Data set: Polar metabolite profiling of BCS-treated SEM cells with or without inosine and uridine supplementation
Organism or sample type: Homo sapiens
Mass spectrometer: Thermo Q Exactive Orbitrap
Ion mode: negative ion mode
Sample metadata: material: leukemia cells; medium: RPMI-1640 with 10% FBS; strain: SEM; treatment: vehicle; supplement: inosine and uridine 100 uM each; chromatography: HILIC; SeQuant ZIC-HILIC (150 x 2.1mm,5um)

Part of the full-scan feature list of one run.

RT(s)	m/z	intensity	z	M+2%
593	539.069	3.7e5	-	-
593	461.057	3.3e5	1	-
593	174.014	3.0e5	-	-
593	395.063	2.9e5	-	-
593	295.885	2.6e5	-	-
593	521.058	2.4e5	-	-
593	481.064	2.3e5	-	-
593	493.064	2.0e5	-	-
593	259.046	2.0e5	-	-
593	388.020	1.6e5	-	-
593	229.036	1.3e5	-	-
593	202.037	1.1e5	-	-
593	108.004	7.0e4	-	-
593	192.031	6.4e4	-	-
594	389.017	5.5e5	-	-
594	297.883	1.9e5	-	-
594	277.037	1.8e5	-	-
594	157.016	1.8e5	-	-
594	391.088	1.4e5	-	-
594	536.057	1.2e5	-	-
594	502.951	1.0e5	-	-
594	113.001	6.9e4	-	-
596	323.062	1.5e6	-	-
596	80.965	1.3e6	-	-
596	175.034	4.3e5	-	-
596	174.964	2.3e5	-	-
596	302.051	2.2e5	-	-
596	351.057	2.1e5	-	-
596	197.009	1.9e5	-	-
596	427.042	1.8e5	-	-
596	135.058	1.7e5	-	-
596	203.021	1.1e5	-	-
596	181.015	1.0e5	-	-
596	145.063	9.9e4	-	-
596	291.008	8.8e4	-	-
597	537.053	5.5e5	-	-
597	273.025	3.5e5	-	-
597	409.032	2.3e5	-	-
597	289.033	1.8e5	-	-
597	312.172	1.3e5	-	-
597	200.987	1.1e5	-	-
598	480.982	2.8e5	-	-
598	247.046	2.3e5	-	-
598	188.983	9.0e4	-	-
598	195.031	8.2e4	-	-
599	96.009	1.4e5	-	-
599	199.171	1.2e5	-	-
599	139.024	1.0e5	-	-
599	93.035	1.0e5	-	-
600	459.000	6.7e5	-	-
600	452.992	3.3e5	-	-
600	598.102	1.8e5	-	-
600	257.030	1.8e5	-	-
601	134.988	1.3e6	-	-
601	249.062	2.3e5	-	-
601	185.113	1.0e5	-	-
604	207.024	5.3e5	-	-
604	71.014	4.8e5	-	-
604	310.988	3.5e5	-	-
604	477.069	2.1e5	-	-
604	101.003	1.8e5	-	-
605	135.023	1.1e6	-	-
605	217.036	6.6e5	-	-
605	332.062	5.4e5	-	-
605	135.015	4.8e5	-	-
605	89.006	3.4e5	-	-
605	795.055	2.7e5	-	-
605	101.005	1.9e5	-	-
605	453.994	1.6e5	-	-
605	218.024	1.6e5	-	-
606	134.990	1.6e6	-	-
606	438.982	1.3e6	-	-
606	534.969	1.3e6	1	-
606	647.006	1.3e6	1	-
606	423.255	5.0e5	-	-
606	261.025	4.7e5	-	-
606	105.758	4.6e5	-	-
606	311.062	4.1e5	-	-
606	78.959	2.6e5	-	-
606	713.505	2.2e5	-	-
606	86.001	1.9e5	-	-
607	157.013	1.1e6	-	-
607	279.052	1.0e6	-	-
607	72.993	9.2e5	-	-
607	282.020	8.5e5	2	-
607	422.792	4.6e5	-	-
607	306.051	3.6e5	-	-
608	307.047	1.4e6	-	-
608	228.997	1.4e6	-	-
608	602.987	3.5e5	-	-
608	228.984	2.9e5	-	-
608	206.936	2.8e5	-	-
608	207.093	2.7e5	-	-
608	88.986	2.3e5	-	-
608	351.025	1.8e5	-	-
608	365.084	1.6e5	-	-
608	410.960	1.4e5	-	-
610	439.984	3.0e5	-	-
611	427.028	1.8e5	-	-
611	74.001	1.4e5	-	-
612	367.486	6.5e5	2	-
612	424.055	5.2e5	-	-
612	195.052	4.2e5	-	-
612	275.013	2.7e5	-	-
612	81.778	1.3e5	-	-
612	206.996	1.2e5	-	-
613	528.959	1.3e6	-	-
613	87.009	1.3e6	-	-
613	422.998	1.1e6	-	-
613	135.041	7.6e5	-	-
613	135.043	4.5e5	-	-
613	423.077	4.1e5	-	-
613	71.014	4.0e5	-	-
613	392.903	3.6e5	-	-
613	483.043	3.4e5	-	-
613	965.990	1.8e5	-	-
613	440.998	1.7e5	-	-
613	117.017	1.5e5	-	-
613	135.198	1.3e5	-	-
613	260.860	1.2e5	-	-
613	261.061	1.2e5	-	-
614	135.015	5.6e5	-	-
614	207.007	5.3e5	-	-
614	135.049	4.3e5	-	-
614	545.968	3.4e5	-	-
614	135.075	3.1e5	-	-
614	757.966	3.1e5	-	-
614	423.249	2.4e5	-	-
614	422.967	2.1e5	-	-
614	290.007	2.1e5	-	-
614	563.936	1.3e5	-	-
614	259.977	1.2e5	-	-
615	426.021	1.4e6	-	-
615	243.015	2.0e5	-	-
615	82.961	9.1e4	-	-
617	529.955	8.8e5	-	-
617	402.995	8.5e5	-	-
617	134.049	5.9e5	-	-
617	365.043	2.7e5	-	-
617	587.979	2.6e5	-	-
617	135.051	1.7e5	-	-
617	389.017	1.5e5	-	-
618	264.474	8.1e5	-	-
618	379.067	5.5e5	-	-
618	135.012	1.8e5	-	-
618	516.973	1.3e5	-	-
618	193.036	9.2e4	-	-
619	394.015	2.0e5	-	-
619	310.050	1.5e5	-	-
619	260.992	1.2e5	-	-
619	247.046	1.2e5	-	-
619	174.042	1.2e5	-	-
620	308.981	2.0e5	-	-
620	184.980	1.9e5	-	-
620	159.031	1.5e5	-	-
620	111.021	1.1e5	-	-
621	134.988	5.9e5	-	-
621	297.153	1.4e5	-	-
621	136.005	1.3e5	-	-
621	263.058	1.2e5	-	-
621	307.036	8.2e4	-	-
622	309.046	1.1e6	-	-
622	155.000	4.9e5	-	-
622	135.047	2.0e5	-	-
622	379.008	1.2e5	-	-
622	135.054	8.8e4	-	-
624	241.012	3.1e5	-	-
624	423.256	2.2e5	-	-
624	422.799	1.8e5	-	-
624	399.042	1.3e5	-	-
624	193.008	8.6e4	-	-
624	197.003	8.0e4	-	-
625	350.975	1.3e5	-	-
625	393.981	1.1e5	-	-
625	130.089	9.1e4	-	-
625	284.268	7.2e4	-	-
626	189.022	2.6e5	-	-
626	188.983	1.6e5	-	-
626	346.056	1.2e5	-	-
626	276.987	8.1e4	-	-
627	426.031	2.5e5	-	-
627	372.003	1.9e5	-	-
627	321.027	1.3e5	-	-
627	368.966	1.2e5	-	-
627	362.053	1.2e5	-	-
627	259.022	1.1e5	-	-
627	93.035	1.1e5	-	-
627	153.020	1.0e5	-	-
627	171.104	8.8e4	-	-
628	87.009	9.1e5	-	-
628	205.160	1.2e5	-	-
628	185.010	1.2e5	-	-
628	128.008	1.2e5	-	-
628	177.041	1.1e5	-	-
628	409.031	1.1e5	-	-
628	202.036	1.0e5	-	-
628	117.017	7.3e4	-	-
628	351.055	6.8e4	-	-
629	379.088	2.8e5	-	-
629	461.057	1.5e5	-	-
